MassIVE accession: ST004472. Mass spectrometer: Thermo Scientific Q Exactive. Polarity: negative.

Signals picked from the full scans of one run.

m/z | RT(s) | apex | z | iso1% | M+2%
188.939 | 629 | 5.1e4 | - | - | -
282.155 | 629 | 4.9e4 | - | - | -
118.005 | 629 | 4.0e4 | - | - | -
92.928 | 631 | 3.0e5 | - | - | -
96.009 | 631 | 5.9e4 | - | - | -
128.045 | 631 | 4.2e4 | - | - | -
199.055 | 632 | 3.2e5 | - | - | -
140.963 | 632 | 9.7e4 | - | - | -
156.078 | 632 | 8.8e4 | - | - | -
286.078 | 634 | 9.0e4 | - | - | -
244.031 | 634 | 8.6e4 | - | - | -
301.120 | 634 | 7.9e4 | - | - | -
221.104 | 634 | 7.5e4 | - | - | -
72.009 | 634 | 4.8e4 | - | - | -
175.984 | 635 | 2.0e5 | - | - | -
151.061 | 635 | 1.4e5 | - | - | -
100.040 | 635 | 1.3e5 | - | - | -
158.939 | 635 | 7.5e4 | - | - | -
264.022 | 637 | 7.1e4 | - | - | -
270.039 | 637 | 6.7e4 | - | - | -
324.005 | 637 | 5.9e4 | - | - | -
232.026 | 637 | 5.0e4 | - | - | -
149.043 | 638 | 1.6e5 | - | - | -
290.055 | 638 | 1.3e5 | - | - | -
188.036 | 638 | 9.9e4 | - | - | -
319.076 | 638 | 9.0e4 | - | - | -
306.033 | 639 | 8.5e4 | - | - | -
222.012 | 639 | 7.6e4 | - | - | -
372.058 | 639 | 4.6e4 | - | - | -
148.101 | 641 | 1.9e5 | - | - | -
123.989 | 642 | 9.7e4 | - | - | -
147.987 | 644 | 1.7e5 | - | - | -
181.009 | 644 | 1.5e5 | - | - | -
77.015 | 644 | 1.2e5 | - | - | -
180.926 | 644 | 4.2e4 | - | - | -
233.021 | 648 | 2.2e5 | - | - | -
206.002 | 648 | 1.7e5 | - | - | -
207.999 | 649 | 4.7e4 | - | - | -
332.144 | 652 | 4.0e5 | 1 | 9 | -
140.963 | 652 | 1.1e5 | - | - | -
176.092 | 654 | 4.7e4 | - | - | -
147.987 | 657 | 9.5e4 | - | - | -
130.134 | 658 | 1.4e5 | - | - | -
130.040 | 663 | 1.3e5 | - | - | -
141.070 | 664 | 1.1e5 | - | - | -
77.015 | 667 | 1.0e5 | - | - | -
130.040 | 671 | 1.4e5 | - | - | -
223.020 | 671 | 1.2e5 | - | - | -
140.963 | 671 | 1.1e5 | - | - | -
240.964 | 671 | 5.3e4 | - | - | -
143.991 | 674 | 1.4e5 | - | - | -
256.995 | 676 | 1.1e5 | - | - | -
140.963 | 679 | 1.2e5 | - | - | -
216.901 | 679 | 5.5e4 | - | - | -
105.989 | 680 | 4.2e5 | - | - | -
284.051 | 680 | 1.2e5 | - | - | -
179.989 | 682 | 2.3e5 | - | - | -
236.024 | 682 | 5.7e4 | - | - | -
238.025 | 683 | 2.8e5 | 1 | 10 | -
405.104 | 683 | 1.2e5 | - | - | -
265.044 | 685 | 4.1e5 | 1 | 9 | -
180.143 | 685 | 2.7e5 | 1 | 10 | -
141.070 | 685 | 1.2e5 | - | - | -
130.134 | 685 | 9.7e4 | - | - | -
181.063 | 685 | 9.6e4 | - | - | -
384.125 | 685 | 8.5e4 | - | - | -
361.140 | 685 | 6.6e4 | - | - | -
217.104 | 685 | 5.8e4 | - | - | -
276.054 | 685 | 5.7e4 | - | - | -
459.108 | 685 | 4.4e4 | - | - | -
443.131 | 685 | 4.0e4 | - | - | -
248.973 | 687 | 6.4e4 | - | - | -
278.043 | 687 | 5.5e4 | - | - | -
148.970 | 687 | 4.7e4 | - | - | -
211.882 | 687 | 4.4e4 | - | - | -
202.987 | 687 | 4.0e4 | - | - | -
234.975 | 689 | 2.8e5 | 1 | 8 | 39
179.989 | 689 | 2.5e5 | - | - | -
338.056 | 689 | 2.0e5 | 1 | 15 | -
124.984 | 689 | 6.6e4 | - | - | -
344.072 | 690 | 1.0e5 | - | - | -
278.034 | 690 | 8.8e4 | - | - | -
356.028 | 690 | 4.7e4 | - | - | -
226.801 | 690 | 4.0e4 | - | - | -
299.006 | 692 | 1.5e5 | - | - | -
220.996 | 692 | 1.3e5 | - | - | -
283.028 | 692 | 1.2e5 | - | - | -
127.001 | 692 | 8.8e4 | - | - | -
359.014 | 692 | 6.7e4 | - | - | -
420.059 | 692 | 6.6e4 | - | - | -
374.992 | 692 | 5.4e4 | - | - | -
193.910 | 692 | 5.0e4 | - | - | -
404.081 | 692 | 4.7e4 | - | - | -
322.078 | 693 | 1.6e5 | 1 | 13 | 15
236.992 | 693 | 1.0e5 | - | - | -
314.945 | 693 | 6.7e4 | - | - | -
360.038 | 693 | 6.3e4 | - | - | -
235.973 | 693 | 4.4e4 | - | - | -
180.144 | 695 | 2.5e5 | - | - | -
141.070 | 695 | 1.2e5 | - | - | -
213.013 | 695 | 7.0e4 | - | - | -
201.117 | 695 | 3.9e4 | - | - | -
132.982 | 696 | 1.9e5 | - | - | -
115.003 | 696 | 5.7e4 | - | - | -
122.024 | 696 | 5.4e4 | - | - | -
215.128 | 696 | 4.8e4 | - | - | -
159.015 | 696 | 4.5e4 | - | - | -
254.170 | 698 | 4.1e5 | - | - | -
281.039 | 698 | 3.3e5 | 1 | 9 | -
163.040 | 698 | 3.1e5 | 1 | 9 | -
146.046 | 698 | 2.7e5 | - | - | -
119.050 | 698 | 2.5e5 | 1 | 10 | -
116.035 | 698 | 2.5e5 | - | - | -
93.034 | 698 | 2.1e5 | - | - | -
360.152 | 698 | 1.4e5 | - | - | -
98.025 | 698 | 1.4e5 | - | - | -
495.228 | 698 | 1.4e5 | - | - | -
108.021 | 698 | 1.3e5 | - | - | -
134.061 | 698 | 1.2e5 | - | - | -
370.026 | 698 | 1.1e5 | - | - | -
501.215 | 698 | 1.1e5 | - | - | -
383.137 | 698 | 9.8e4 | - | - | -
380.163 | 698 | 9.6e4 | - | - | -
156.121 | 698 | 9.1e4 | - | - | -
223.024 | 698 | 9.1e4 | - | - | -
237.091 | 698 | 9.0e4 | - | - | -
132.030 | 698 | 8.8e4 | - | - | -
215.837 | 698 | 8.5e4 | - | - | -
109.029 | 698 | 6.8e4 | - | - | -
354.031 | 698 | 6.7e4 | - | - | -
320.047 | 698 | 6.2e4 | - | - | -
181.014 | 698 | 6.2e4 | - | - | -
200.968 | 698 | 6.1e4 | - | - | -
152.071 | 698 | 5.5e4 | - | - | -
399.117 | 698 | 5.2e4 | - | - | -
399.096 | 698 | 4.8e4 | - | - | -
130.051 | 698 | 4.8e4 | - | - | -
112.104 | 698 | 4.7e4 | - | - | -
228.087 | 698 | 4.6e4 | - | - | -
377.135 | 698 | 4.0e4 | - | - | -
194.045 | 698 | 4.0e4 | - | - | -
199.055 | 699 | 2.7e5 | 1 | 22 | -
126.019 | 699 | 2.3e5 | - | - | -
334.137 | 699 | 1.8e5 | - | - | -
221.951 | 699 | 1.8e5 | - | - | -
232.038 | 699 | 1.5e5 | - | - | -
111.020 | 699 | 1.5e5 | - | - | -
263.016 | 699 | 1.3e5 | - | - | -
94.030 | 699 | 1.1e5 | - | - | -
182.009 | 699 | 8.9e4 | - | - | -
182.057 | 699 | 8.4e4 | - | - | -
336.134 | 699 | 7.2e4 | - | - | -
201.113 | 699 | 7.0e4 | - | - | -
112.937 | 699 | 6.7e4 | - | - | -
426.072 | 699 | 6.7e4 | - | - | -
136.007 | 699 | 6.3e4 | - | - | -
216.043 | 699 | 5.8e4 | - | - | -
432.083 | 699 | 5.7e4 | - | - | -
414.129 | 699 | 5.7e4 | - | - | -
425.007 | 699 | 5.5e4 | - | - | -
96.960 | 699 | 5.5e4 | - | - | -
234.035 | 699 | 5.5e4 | - | - | -
129.019 | 699 | 5.5e4 | - | - | -
141.030 | 699 | 5.4e4 | - | - | -
229.008 | 699 | 4.9e4 | - | - | -
366.178 | 699 | 4.7e4 | - | - | -
403.025 | 699 | 4.1e4 | - | - | -
586.177 | 699 | 4.1e4 | - | - | -
110.025 | 699 | 4.1e4 | - | - | -
221.066 | 699 | 4.0e4 | - | - | -
327.063 | 700 | 2.1e5 | - | - | -
271.004 | 700 | 1.0e5 | - | - | -
79.957 | 700 | 8.7e4 | - | - | -
148.040 | 700 | 8.7e4 | - | - | -
482.123 | 700 | 7.8e4 | - | - | -
263.082 | 700 | 4.7e4 | - | - | -
82.030 | 700 | 4.7e4 | - | - | -
107.050 | 700 | 4.5e4 | - | - | -
442.086 | 700 | 4.3e4 | - | - | -
173.082 | 700 | 3.9e4 | - | - | -
73.029 | 702 | 4.2e5 | - | - | -
420.104 | 702 | 3.3e5 | - | - | -
116.086 | 702 | 2.0e5 | - | - | -
108.029 | 702 | 1.1e5 | - | - | -
81.045 | 702 | 9.9e4 | - | - | -
181.965 | 702 | 9.2e4 | - | - | -
116.095 | 702 | 8.4e4 | - | - | -
125.035 | 702 | 7.8e4 | - | - | -
425.123 | 702 | 6.3e4 | - | - | -
136.040 | 702 | 6.2e4 | - | - | -
122.024 | 702 | 6.0e4 | - | - | -
395.082 | 702 | 5.9e4 | - | - | -
212.834 | 702 | 5.6e4 | - | - | -
441.080 | 702 | 5.5e4 | - | - | -
254.020 | 702 | 4.5e4 | - | - | -
463.107 | 702 | 4.2e4 | - | - | -
202.048 | 703 | 3.2e5 | - | - | -
281.107 | 703 | 2.2e5 | - | - | -
292.033 | 703 | 1.8e5 | - | - | -
274.061 | 703 | 1.7e5 | - | - | -
